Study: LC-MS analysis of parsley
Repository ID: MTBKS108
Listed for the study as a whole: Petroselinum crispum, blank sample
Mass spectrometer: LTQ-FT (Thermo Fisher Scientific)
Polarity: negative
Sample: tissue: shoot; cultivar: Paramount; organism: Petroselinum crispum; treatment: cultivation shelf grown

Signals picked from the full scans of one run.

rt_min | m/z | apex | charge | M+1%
45.51 | 1023.264 | 2.5e4 | - | -
45.51 | 566.148 | 2.2e4 | - | -
45.54 | 509.224 | 8.2e4 | - | -
45.54 | 1190.284 | 4.7e4 | 1 | 63
45.54 | 453.198 | 4.1e4 | - | -
45.54 | 1315.676 | 4.1e4 | - | -
45.54 | 667.151 | 3.2e4 | - | -
45.54 | 949.227 | 3.0e4 | - | -
45.54 | 840.152 | 2.7e4 | - | -
45.58 | 1017.346 | 1.1e5 | 1 | 57
45.58 | 869.220 | 9.7e4 | 2 | 61
45.58 | 1105.502 | 3.7e4 | - | -
45.58 | 841.134 | 3.5e4 | - | -
45.58 | 1343.904 | 3.4e4 | - | -
45.58 | 674.489 | 3.4e4 | - | -
45.58 | 518.093 | 2.8e4 | - | -
45.58 | 921.258 | 2.3e4 | - | -
45.58 | 345.482 | 2.3e4 | - | -
45.61 | 843.105 | 9.9e4 | - | -
45.61 | 560.326 | 6.0e4 | - | -
45.61 | 481.137 | 5.5e4 | - | -
45.61 | 465.198 | 5.5e4 | - | -
45.61 | 847.075 | 5.0e4 | - | -
45.61 | 675.755 | 4.9e4 | - | -
45.61 | 563.838 | 4.8e4 | - | -
45.61 | 1316.010 | 4.1e4 | - | -
45.61 | 846.079 | 4.1e4 | - | -
45.61 | 789.669 | 4.1e4 | - | -
45.61 | 483.724 | 3.7e4 | - | -
45.61 | 613.696 | 3.6e4 | - | -
45.61 | 559.454 | 3.5e4 | - | -
45.61 | 1411.871 | 3.3e4 | - | -
45.61 | 1354.018 | 3.2e4 | - | -
45.61 | 966.132 | 3.1e4 | - | -
45.61 | 517.348 | 2.8e4 | - | -
45.65 | 609.132 | 1.0e5 | - | -
45.65 | 562.956 | 8.2e4 | - | -
45.65 | 964.836 | 7.9e4 | - | -
45.65 | 614.744 | 7.9e4 | - | -
45.65 | 962.256 | 7.4e4 | - | -
45.65 | 612.651 | 7.3e4 | - | -
45.65 | 967.431 | 6.9e4 | - | -
45.65 | 959.690 | 6.5e4 | - | -
45.65 | 610.572 | 4.2e4 | - | -
45.65 | 482.104 | 3.5e4 | - | -
45.65 | 479.853 | 3.2e4 | - | -
45.65 | 502.506 | 3.0e4 | - | -
45.65 | 609.160 | 2.5e4 | - | -
45.65 | 510.227 | 2.4e4 | - | -
45.65 | 520.216 | 2.4e4 | - | -
45.65 | 851.300 | 2.4e4 | - | -
45.65 | 1159.284 | 2.4e4 | - | -
45.65 | 562.515 | 2.4e4 | - | -
45.65 | 1335.377 | 2.2e4 | - | -
45.69 | 614.180 | 5.8e4 | - | -
45.69 | 690.952 | 5.1e4 | - | -
45.69 | 552.763 | 4.6e4 | - | -
45.69 | 905.273 | 4.4e4 | 1 | 47
45.69 | 1037.352 | 4.3e4 | - | -
45.69 | 1125.887 | 3.9e4 | - | -
45.69 | 415.197 | 3.9e4 | - | -
45.69 | 789.654 | 3.3e4 | - | -
45.69 | 415.161 | 2.7e4 | - | -
45.69 | 1053.301 | 2.7e4 | 2 | 124
45.69 | 502.513 | 2.6e4 | - | -
45.69 | 368.510 | 2.5e4 | - | -
45.69 | 749.430 | 2.5e4 | - | -
45.69 | 325.157 | 2.2e4 | - | -
45.72 | 1059.283 | 9.9e4 | 2 | 90
45.72 | 341.124 | 8.4e4 | 1 | 20
45.72 | 769.256 | 8.2e4 | 1 | 38
45.72 | 843.294 | 6.7e4 | 1 | 36
45.72 | 909.258 | 5.5e4 | 1 | 43
45.72 | 1051.332 | 4.5e4 | 1 | 37
45.72 | 1341.358 | 4.2e4 | 2 | 124
45.72 | 612.154 | 4.0e4 | - | -
45.76 | 1173.369 | 3.9e4 | 1 | 74
45.76 | 1258.434 | 2.3e4 | - | -
45.79 | 427.125 | 7.1e4 | - | -
45.79 | 1053.349 | 6.5e4 | 1 | 51
45.79 | 831.294 | 4.7e4 | 1 | 35
45.79 | 983.343 | 3.7e4 | 1 | 56
45.79 | 609.219 | 3.6e4 | - | -
45.79 | 487.182 | 2.7e4 | - | -
45.83 | 690.971 | 3.0e4 | - | -
45.83 | 971.343 | 2.7e4 | - | -
45.83 | 561.146 | 2.4e4 | - | -
45.83 | 871.325 | 2.4e4 | - | -
45.83 | 723.141 | 2.3e4 | - | -
45.87 | 1161.333 | 9.8e4 | 1 | 60
45.87 | 1025.316 | 3.1e4 | - | -
45.87 | 513.255 | 2.4e4 | - | -
45.87 | 827.205 | 2.2e4 | 1 | 54
45.90 | 769.386 | 5.7e4 | - | -
45.90 | 611.198 | 2.9e4 | 1 | 32
45.90 | 851.226 | 2.4e4 | - | -
45.90 | 847.233 | 2.2e4 | 1 | 46
45.93 | 1033.284 | 1.0e5 | 1 | 52
45.93 | 499.219 | 4.2e4 | 1 | 27
45.93 | 897.268 | 4.0e4 | 1 | 57
